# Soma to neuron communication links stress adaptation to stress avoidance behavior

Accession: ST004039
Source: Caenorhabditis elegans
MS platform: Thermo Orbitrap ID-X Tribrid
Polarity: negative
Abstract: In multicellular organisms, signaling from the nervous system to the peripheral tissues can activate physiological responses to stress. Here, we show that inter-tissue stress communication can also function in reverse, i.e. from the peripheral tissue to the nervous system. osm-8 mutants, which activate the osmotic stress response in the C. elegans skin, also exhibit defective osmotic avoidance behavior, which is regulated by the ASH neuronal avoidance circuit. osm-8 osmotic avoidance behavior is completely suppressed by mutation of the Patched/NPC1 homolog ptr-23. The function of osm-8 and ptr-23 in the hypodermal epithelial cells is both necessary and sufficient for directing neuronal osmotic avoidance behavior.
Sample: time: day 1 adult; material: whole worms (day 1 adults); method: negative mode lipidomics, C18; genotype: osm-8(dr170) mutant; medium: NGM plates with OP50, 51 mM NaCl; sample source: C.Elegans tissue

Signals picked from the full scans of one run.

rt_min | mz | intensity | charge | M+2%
26.45 | 446.9541 | 1.5e5 | 1 | -
26.45 | 528.9572 | 9.5e4 | - | -
26.45 | 424.8792 | 4.6e4 | - | -
26.45 | 263.0124 | 3.7e4 | - | -
26.46 | 492.9901 | 5.6e4 | - | -
26.47 | 276.8744 | 8.3e4 | - | -
26.47 | 342.8761 | 6.8e4 | - | -
26.48 | 260.8732 | 1.0e5 | - | -
26.48 | 410.9871 | 5.7e4 | - | -
26.48 | 404.9436 | 4.1e4 | - | -
26.48 | 274.8788 | 3.9e4 | - | -
26.48 | 486.9466 | 3.8e4 | - | -
26.48 | 440.9488 | 3.7e4 | - | -
26.48 | 272.8831 | 5.5e4 | - | -
26.48 | 254.8648 | 4.4e4 | - | -
26.50 | 256.8655 | 6.5e4 | - | -
26.52 | 358.9457 | 4.8e4 | - | -
26.53 | 447.0344 | 4.4e4 | - | -
26.53 | 365.0313 | 5.0e4 | - | -
26.54 | 283.0284 | 9.5e4 | 1 | -
26.82 | 435.1867 | 3.7e4 | - | -
27.57 | 591.3019 | 3.6e4 | - | -
29.03 | 345.1187 | 3.8e4 | - | -
